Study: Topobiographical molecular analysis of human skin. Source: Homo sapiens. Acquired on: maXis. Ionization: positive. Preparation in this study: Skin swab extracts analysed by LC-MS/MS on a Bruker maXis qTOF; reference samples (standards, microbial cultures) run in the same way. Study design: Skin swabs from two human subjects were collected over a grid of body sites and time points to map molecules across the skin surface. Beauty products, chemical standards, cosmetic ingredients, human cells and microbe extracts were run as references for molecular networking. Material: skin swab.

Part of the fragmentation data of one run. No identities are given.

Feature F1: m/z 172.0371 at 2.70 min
{"m_z": [144.044, 172.038, 145.046, 116.046, 117.034, 162.053, 100.020, 90.034, 115.059, 117.051, 128.060, 153.056, 139.040, 153.026, 170.119, 107.086, 110.056, 127.034, 132.005, 135.081, 111.047, 130.003, 143.035, 143.078, 146.068, 155.109, 134.055, 153.093],
 "I": [100.0, 74.3, 26.0, 18.6, 11.5, 10.5, 9.6, 7.8, 6.9, 6.4, 6.4, 6.4, 5.9, 5.9, 5.6, 5.4, 5.4, 5.1, 5.1, 5.1, 4.9, 4.9, 4.9, 4.9, 4.9, 4.9, 4.7, 4.7]}

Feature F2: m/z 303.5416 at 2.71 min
{"m_z": [227.032, 172.038, 218.026, 301.174, 184.007, 144.043, 267.155, 146.058, 228.038, 175.001, 190.047, 264.014, 202.017, 229.028, 116.050, 238.036, 221.026, 282.023, 156.993, 290.093, 125.996, 203.018, 254.056, 218.059, 257.152, 285.146, 155.129, 234.036],
 "I": [100.0, 40.6, 39.8, 20.3, 16.5, 14.3, 12.6, 12.4, 12.1, 11.0, 10.4, 9.5, 9.1, 8.0, 7.5, 7.1, 6.8, 6.4, 5.7, 5.7, 5.1, 4.9, 4.9, 4.8, 4.8, 4.8, 4.6, 4.6]}

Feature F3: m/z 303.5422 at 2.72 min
{"m_z": [227.032, 172.037, 218.027, 184.007, 190.049, 220.024, 209.020, 144.044, 202.021, 264.014, 193.018, 269.206, 175.004, 301.170, 146.060, 246.005, 282.023, 211.026, 219.062, 267.153, 265.022, 228.031, 231.143, 203.012, 116.049, 143.102, 223.128, 285.199],
 "I": [100.0, 37.5, 34.1, 18.8, 17.6, 16.7, 16.1, 15.8, 15.6, 14.8, 12.4, 12.2, 12.0, 11.1, 9.2, 9.0, 8.8, 8.6, 8.6, 8.6, 7.9, 7.7, 6.6, 6.4, 6.2, 6.2, 6.2, 6.2]}

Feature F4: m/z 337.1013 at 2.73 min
{"m_z": [337.103, 335.145, 335.182, 223.096, 260.093, 120.082, 144.047, 153.093, 228.993, 236.094, 277.133, 172.038, 233.003, 143.118, 177.095, 195.068, 211.113, 223.123, 293.162, 302.038, 121.020, 251.133, 280.080, 301.116, 201.978, 252.016, 301.169, 141.108],
 "I": [100.0, 6.2, 4.2, 3.9, 3.1, 3.0, 2.8, 2.8, 2.8, 2.8, 2.8, 2.7, 2.7, 2.5, 2.5, 2.5, 2.5, 2.5, 2.5, 2.5, 2.4, 2.4, 2.4, 2.4, 2.3, 2.3, 2.3, 2.2]}

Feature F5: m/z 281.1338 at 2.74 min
{"m_z": [281.134, 251.123, 121.031, 245.123, 279.151, 187.117, 187.008, 149.007, 94.040, 150.992, 167.103, 225.039, 111.076, 124.089, 207.100, 119.049, 97.061, 186.069, 225.164, 244.156, 99.044, 116.049, 149.104, 163.113, 179.069, 183.107, 194.122, 205.127],
 "I": [100.0, 15.4, 12.5, 11.9, 10.3, 10.0, 9.4, 9.1, 8.8, 8.8, 8.8, 8.8, 8.5, 8.5, 8.5, 7.8, 7.5, 7.5, 7.5, 7.5, 7.2, 7.2, 7.2, 7.2, 7.2, 7.2, 7.2, 7.2]}

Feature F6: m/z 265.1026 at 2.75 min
{"m_z": [265.103, 263.125, 190.092, 205.083, 210.151, 201.129, 121.042, 163.080, 235.062, 155.107, 159.096, 172.038, 179.106, 225.096, 110.972, 137.994, 171.041, 132.055, 191.103, 207.092, 224.035, 187.066, 207.136, 209.081, 231.159, 246.126, 247.135, 147.077],
 "I": [100.0, 21.8, 19.7, 18.1, 18.1, 16.5, 14.9, 13.8, 13.8, 12.8, 12.8, 12.8, 12.8, 12.8, 12.2, 12.2, 12.2, 11.7, 11.7, 11.7, 11.7, 11.2, 11.2, 11.2, 11.2, 11.2, 11.2, 10.6]}

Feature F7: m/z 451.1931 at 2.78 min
{"m_z": [347.147, 421.183, 193.086, 251.126, 348.149, 155.067, 167.069, 301.100, 329.138, 349.157, 226.064, 149.059, 175.071, 264.136, 330.140, 269.085, 317.135, 433.186, 421.272, 223.077, 225.143, 403.033, 413.095, 432.238, 339.126, 141.087, 205.161, 283.126],
 "I": [100.0, 66.8, 30.7, 23.8, 22.9, 19.3, 17.2, 15.6, 15.6, 15.6, 14.8, 14.3, 14.3, 13.5, 13.1, 12.7, 12.7, 12.7, 12.3, 11.5, 11.5, 11.5, 11.5, 11.5, 11.1, 10.7, 10.7, 10.7]}

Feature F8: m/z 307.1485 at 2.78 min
{"m_z": [307.148, 181.048, 291.191, 305.131, 244.038, 252.160, 130.979, 177.021, 145.053, 265.069, 285.687, 127.031, 165.177, 275.104, 286.064, 291.065, 165.082, 283.099, 291.169, 127.070, 195.134, 208.096, 122.062, 123.010, 178.997, 197.011, 211.118, 284.019],
 "I": [100.0, 12.9, 8.2, 7.5, 7.2, 7.2, 7.0, 7.0, 6.7, 6.7, 6.7, 6.5, 6.5, 6.5, 6.2, 6.2, 6.0, 6.0, 6.0, 5.7, 5.7, 5.7, 5.5, 5.5, 5.5, 5.5, 5.5, 5.5]}

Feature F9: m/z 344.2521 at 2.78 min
{"m_z": [181.048, 163.074, 213.157, 105.033, 185.163, 325.090, 182.050, 164.075, 199.059, 138.030, 127.037, 106.035, 231.167, 97.028, 209.153, 110.034, 140.045, 125.022, 155.069, 143.102, 108.019, 181.118, 342.194, 165.081, 327.093, 154.053, 145.050, 132.098],
 "I": [100.0, 51.7, 33.9, 30.9, 22.6, 14.7, 13.5, 8.0, 7.8, 7.2, 7.1, 7.0, 7.0, 6.7, 6.0, 5.7, 5.6, 5.5, 5.5, 5.2, 4.8, 4.6, 4.5, 4.3, 4.3, 4.2, 4.1, 4.0]}

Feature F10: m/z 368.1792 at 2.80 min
{"m_z": [236.138, 366.136, 218.127, 148.049, 237.140, 365.132, 149.056, 298.081, 345.094, 366.191, 311.145, 325.094, 109.041, 109.064, 177.087, 257.103, 275.085, 121.065, 199.064, 223.135, 270.056, 273.178, 136.048, 157.014, 217.085, 234.039, 244.100, 245.045],
 "I": [100.0, 78.3, 37.5, 31.4, 22.9, 17.3, 10.3, 8.5, 7.9, 7.9, 7.6, 7.6, 7.0, 7.0, 7.0, 7.0, 7.0, 6.7, 6.7, 6.7, 6.7, 6.7, 6.5, 6.5, 6.5, 6.5, 6.5, 6.5]}

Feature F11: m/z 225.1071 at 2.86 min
{"m_z": [151.110, 109.100, 209.151, 191.142, 127.111, 225.108, 123.081, 173.130, 127.076, 135.079, 167.141, 149.133, 169.118, 163.148, 139.112, 107.085, 111.080, 207.137, 99.080, 149.092, 131.085, 125.099, 135.116, 111.120, 119.087, 128.116, 105.069, 133.062],
 "I": [100.0, 91.5, 91.1, 58.1, 55.9, 44.1, 32.6, 32.6, 30.5, 28.8, 28.8, 25.9, 23.7, 23.3, 22.0, 21.2, 19.1, 19.1, 18.2, 17.8, 17.4, 16.9, 14.8, 14.0, 14.0, 13.6, 13.1, 12.7]}

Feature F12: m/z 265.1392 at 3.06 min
{"m_z": [265.139, 209.117, 205.084, 203.068, 173.058, 217.087, 115.052, 206.092, 249.146, 145.066, 197.113, 190.059, 161.058, 141.091, 128.064, 207.101, 174.068, 249.115, 105.067, 263.124, 263.158, 127.052, 131.077, 163.119, 146.039, 129.070, 189.127, 155.062],
 "I": [100.0, 64.1, 40.3, 32.3, 30.8, 25.0, 19.9, 18.7, 14.8, 13.1, 12.6, 11.9, 11.4, 10.7, 9.7, 9.7, 9.5, 9.5, 9.2, 9.0, 8.0, 7.8, 7.8, 7.0, 6.8, 6.6, 6.6, 6.3]}

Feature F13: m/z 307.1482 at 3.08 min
{"m_z": [307.149, 291.160, 305.134, 289.133, 149.063, 250.154, 179.993, 192.149, 95.049, 214.078, 171.064, 231.122, 263.100, 126.101, 169.086, 211.124, 237.097, 244.134, 97.059, 169.047, 169.984, 201.047, 234.121, 264.165, 285.026, 105.071, 181.048, 213.125],
 "I": [100.0, 7.0, 6.6, 5.0, 4.2, 4.2, 3.9, 3.9, 3.8, 3.8, 3.7, 3.7, 3.7, 3.5, 3.4, 3.4, 3.4, 3.4, 3.2, 3.2, 3.2, 3.2, 3.2, 3.2, 3.2, 3.1, 3.1, 3.1]}

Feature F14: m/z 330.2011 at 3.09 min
{"m_z": [149.057, 155.105, 105.033, 313.171, 287.126, 151.074, 137.060, 247.088, 277.178, 181.055, 295.161, 105.073, 225.102, 241.065, 253.117, 172.028, 274.066, 296.199, 157.062, 159.070, 167.101, 217.126, 275.173, 119.084, 128.060, 150.063, 188.070, 219.140],
 "I": [100.0, 32.4, 21.4, 21.1, 17.4, 13.5, 11.0, 10.7, 10.7, 9.8, 9.2, 8.9, 8.9, 8.3, 8.3, 8.0, 8.0, 8.0, 7.6, 7.6, 7.6, 7.6, 7.6, 7.3, 7.3, 7.3, 7.0, 7.0]}

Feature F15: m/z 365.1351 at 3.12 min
{"m_z": [365.134, 363.173, 363.138, 107.049, 167.069, 248.138, 327.226, 283.069, 320.148, 142.059, 155.082, 268.194, 328.098, 121.095, 181.120, 228.080, 320.081, 125.095, 185.122, 310.083, 106.037, 116.068, 225.129, 245.852, 95.085, 166.085, 196.108, 123.041],
 "I": [100.0, 8.3, 5.5, 3.9, 3.7, 3.3, 3.3, 2.9, 2.9, 2.7, 2.7, 2.7, 2.7, 2.6, 2.6, 2.6, 2.6, 2.5, 2.5, 2.5, 2.4, 2.4, 2.4, 2.4, 2.3, 2.3, 2.3, 2.2]}

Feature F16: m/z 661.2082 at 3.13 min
{"m_z": [181.047, 199.060, 182.053, 343.103, 301.108, 137.062, 151.040, 365.136, 366.140, 403.137, 351.216, 319.115, 319.151, 320.117, 229.135, 105.069, 149.063, 323.139, 409.222, 417.149, 313.084, 325.088, 609.096, 177.054, 349.126, 209.075, 337.111, 386.256],
 "I": [100.0, 37.5, 34.3, 28.2, 25.6, 21.5, 17.6, 16.0, 16.0, 15.4, 14.7, 14.4, 14.4, 14.1, 13.8, 12.8, 12.8, 11.9, 11.2, 11.2, 10.9, 10.9, 10.6, 10.3, 10.3, 9.9, 9.9, 9.9]}

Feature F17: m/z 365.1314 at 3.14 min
{"m_z": [365.134, 248.138, 249.137, 167.068, 149.095, 243.097, 177.095, 184.132, 363.219, 337.137, 354.700, 143.106, 326.957, 347.184, 121.064, 143.123, 147.115, 309.164, 123.041, 129.101, 155.060, 204.049, 241.056, 285.231, 323.179, 357.176, 357.221, 94.055],
 "I": [100.0, 19.3, 7.2, 3.6, 3.0, 2.8, 2.6, 2.5, 2.5, 2.4, 2.4, 2.3, 2.3, 2.3, 2.2, 2.2, 2.2, 2.2, 2.1, 2.1, 2.1, 2.1, 2.1, 2.1, 2.1, 2.1, 2.1, 2.0]}

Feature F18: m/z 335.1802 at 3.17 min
{"m_z": [335.182, 149.057, 150.062, 121.102, 137.057, 333.163, 317.167, 270.736, 153.058, 333.128, 130.070, 233.106, 151.067, 176.067, 179.103, 296.083, 165.058, 293.101, 95.084, 123.063, 144.109, 145.104, 159.038, 164.006, 168.097, 243.095, 275.081, 283.176],
 "I": [100.0, 11.8, 7.8, 5.2, 4.6, 4.0, 3.6, 3.5, 3.3, 3.3, 3.1, 3.1, 2.9, 2.9, 2.9, 2.9, 2.7, 2.7, 2.6, 2.6, 2.6, 2.6, 2.6, 2.6, 2.6, 2.6, 2.6, 2.6]}

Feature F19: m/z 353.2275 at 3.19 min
{"m_z": [353.226, 351.175, 351.212, 335.216, 230.066, 109.099, 246.095, 277.146, 171.101, 264.078, 281.219, 93.068, 115.051, 257.065, 179.117, 184.068, 278.160, 325.123, 151.988, 161.983, 203.102, 213.111, 215.138, 261.184, 281.185, 142.076, 163.070, 242.150],
 "I": [100.0, 33.4, 23.3, 7.9, 4.6, 4.4, 4.4, 4.1, 3.9, 3.9, 3.9, 3.8, 3.8, 3.8, 3.6, 3.6, 3.6, 3.6, 3.5, 3.5, 3.5, 3.5, 3.5, 3.5, 3.5, 3.3, 3.3, 3.3]}

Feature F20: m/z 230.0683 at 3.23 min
{"m_z": [149.059, 211.095, 230.068, 105.032, 150.061, 212.100, 215.019, 178.997, 106.036, 160.988, 213.096, 163.026, 207.055, 209.059, 198.022, 122.042, 122.108, 197.007, 207.082, 216.093, 105.069, 213.047, 148.929, 205.030, 123.042, 137.096, 157.084, 182.077],
 "I": [100.0, 59.7, 42.5, 28.4, 21.0, 11.5, 8.8, 7.1, 6.0, 3.8, 3.8, 3.6, 3.5, 3.4, 3.3, 2.9, 2.9, 2.7, 2.7, 2.7, 2.4, 2.3, 2.2, 2.2, 2.1, 2.1, 2.1, 2.1]}

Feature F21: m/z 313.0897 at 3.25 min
{"m_z": [149.059, 105.031, 279.136, 151.037, 223.072, 295.080, 261.184, 261.128, 201.160, 152.042, 133.099, 297.152, 224.078, 150.070, 275.191, 311.180, 294.068, 129.071, 165.068, 226.024, 167.065, 189.089, 241.204, 109.059, 151.114, 177.093, 194.042, 245.160],
 "I": [100.0, 36.9, 28.2, 22.2, 16.6, 15.8, 15.3, 12.1, 11.3, 11.1, 10.0, 9.2, 8.7, 8.4, 8.2, 8.2, 7.7, 7.4, 7.4, 7.4, 7.1, 7.1, 7.1, 6.9, 6.9, 6.9, 6.9, 6.9]}

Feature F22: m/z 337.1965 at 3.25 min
{"m_z": [337.196, 335.179, 193.085, 267.107, 321.223, 128.060, 200.115, 93.072, 136.058, 163.032, 164.075, 265.158, 315.156, 143.102, 165.085, 250.144, 301.175, 120.014, 253.106, 327.177, 99.041, 115.004, 167.104, 179.045, 191.103, 209.113, 303.155, 167.147],
 "I": [100.0, 24.2, 7.0, 7.0, 7.0, 6.2, 6.2, 6.0, 6.0, 6.0, 6.0, 6.0, 6.0, 5.7, 5.7, 5.7, 5.7, 5.5, 5.5, 5.5, 5.2, 5.2, 5.2, 5.2, 5.2, 5.2, 5.2, 5.0]}

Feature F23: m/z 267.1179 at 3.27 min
{"m_z": [267.118, 231.138, 245.049, 265.138, 207.096, 227.038, 125.094, 107.082, 128.060, 248.120, 122.073, 167.110, 183.079, 237.182, 116.057, 229.078, 253.767, 133.050, 206.096, 151.111, 236.139, 196.216, 181.053, 193.087, 220.169, 223.100, 246.045, 95.047],
 "I": [100.0, 19.8, 15.1, 10.9, 10.2, 9.5, 9.3, 6.7, 6.7, 6.7, 6.5, 6.5, 6.3, 6.3, 6.0, 6.0, 6.0, 5.8, 5.8, 5.6, 5.6, 5.3, 5.1, 5.1, 5.1, 5.1, 5.1, 4.9]}

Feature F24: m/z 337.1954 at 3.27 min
{"m_z": [335.182, 221.090, 125.058, 209.106, 117.070, 231.146, 239.103, 320.207, 149.092, 204.086, 206.085, 255.140, 279.228, 284.087, 122.103, 123.050, 179.111, 293.228, 316.046, 127.069, 158.065, 185.153, 191.043, 283.209, 321.081, 118.017, 197.120, 240.165],
 "I": [100.0, 34.8, 30.3, 30.3, 29.2, 29.2, 29.2, 29.2, 28.1, 28.1, 28.1, 27.0, 27.0, 27.0, 25.8, 25.8, 25.8, 25.8, 25.8, 24.7, 24.7, 24.7, 24.7, 24.7, 24.7, 23.6, 23.6, 23.6]}

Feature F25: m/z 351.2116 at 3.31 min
{"m_z": [351.212, 349.195, 333.200, 271.115, 237.122, 349.160, 249.138, 259.202, 185.113, 260.125, 205.103, 315.021, 151.116, 331.177, 335.205, 99.081, 122.057, 136.079, 149.090, 171.098, 185.083, 265.132, 217.888, 235.136, 106.059, 119.012, 185.164, 217.088],
 "I": [100.0, 11.5, 6.1, 4.4, 3.8, 3.8, 2.8, 2.8, 2.6, 2.6, 2.3, 2.3, 2.2, 2.2, 2.2, 2.1, 2.1, 2.1, 2.1, 2.1, 2.1, 2.1, 2.1, 2.1, 2.0, 2.0, 2.0, 2.0]}

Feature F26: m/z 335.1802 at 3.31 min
{"m_z": [335.181, 333.163, 299.184, 149.059, 150.062, 221.077, 333.203, 195.101, 279.118, 270.033, 131.088, 246.076, 105.031, 254.119, 296.087, 209.058, 127.073, 193.126, 193.156, 317.875, 109.068, 152.078, 197.081, 197.120, 228.043, 276.055, 297.134, 315.201],
 "I": [100.0, 24.0, 14.1, 13.6, 10.7, 10.1, 9.1, 7.8, 7.0, 5.8, 5.6, 5.6, 5.4, 5.4, 5.2, 5.0, 4.8, 4.8, 4.8, 4.8, 4.7, 4.7, 4.7, 4.7, 4.7, 4.7, 4.7, 4.7]}

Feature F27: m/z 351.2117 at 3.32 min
{"m_z": [351.212, 349.196, 349.165, 333.199, 235.096, 105.071, 193.118, 261.075, 335.121, 223.114, 124.084, 241.034, 333.671, 122.109, 294.140, 147.113, 184.086, 167.033, 216.175, 233.140, 254.163, 256.129, 281.092, 151.070, 194.092, 249.189, 181.051, 236.139],
 "I": [100.0, 7.3, 3.4, 3.3, 3.2, 2.9, 2.5, 2.1, 2.1, 2.1, 1.9, 1.9, 1.9, 1.9, 1.9, 1.8, 1.7, 1.7, 1.7, 1.7, 1.7, 1.7, 1.7, 1.6, 1.6, 1.6, 1.5, 1.5]}

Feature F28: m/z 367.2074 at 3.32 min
{"m_z": [365.136, 367.208, 365.191, 251.125, 309.167, 195.100, 253.131, 310.170, 252.127, 293.140, 349.190, 167.107, 149.090, 179.079, 148.085, 340.148, 158.077, 167.070, 135.076, 193.076, 235.125, 257.156, 263.274, 265.116, 307.148, 133.103, 248.158, 317.086],
 "I": [100.0, 62.8, 25.6, 22.1, 21.6, 6.2, 6.2, 6.2, 6.0, 5.7, 5.7, 5.3, 5.1, 5.1, 5.0, 5.0, 4.8, 4.6, 4.5, 4.5, 4.5, 4.5, 4.5, 4.5, 4.5, 4.3, 4.3, 4.3]}

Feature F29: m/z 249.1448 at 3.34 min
{"m_z": [249.144, 199.074, 207.138, 223.087, 123.041, 149.093, 247.126, 135.081, 216.081, 181.059, 218.123, 133.969, 139.122, 169.050, 176.088, 208.082, 193.122, 229.093, 230.087, 105.032, 113.099, 145.066, 148.119, 177.076, 191.002, 240.137, 243.088, 122.064],
 "I": [100.0, 8.2, 6.9, 6.9, 6.6, 6.4, 6.4, 6.2, 6.2, 6.0, 6.0, 5.7, 5.5, 5.5, 5.5, 5.5, 5.3, 5.3, 5.3, 5.0, 5.0, 5.0, 5.0, 5.0, 5.0, 5.0, 4.8, 4.6]}

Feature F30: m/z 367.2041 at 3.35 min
{"m_z": [365.134, 367.206, 365.190, 251.123, 309.165, 291.158, 243.096, 336.130, 349.200, 162.031, 195.229, 199.121, 227.093, 243.026, 147.079, 177.050, 232.145, 297.176, 183.068, 197.067, 230.046, 289.105, 303.086, 185.113, 187.071, 306.178, 310.172, 105.071],
 "I": [100.0, 26.3, 14.4, 8.4, 5.0, 4.3, 4.2, 3.9, 3.8, 2.7, 2.7, 2.7, 2.7, 2.7, 2.6, 2.5, 2.5, 2.5, 2.4, 2.4, 2.4, 2.4, 2.4, 2.3, 2.3, 2.3, 2.3, 2.2]}
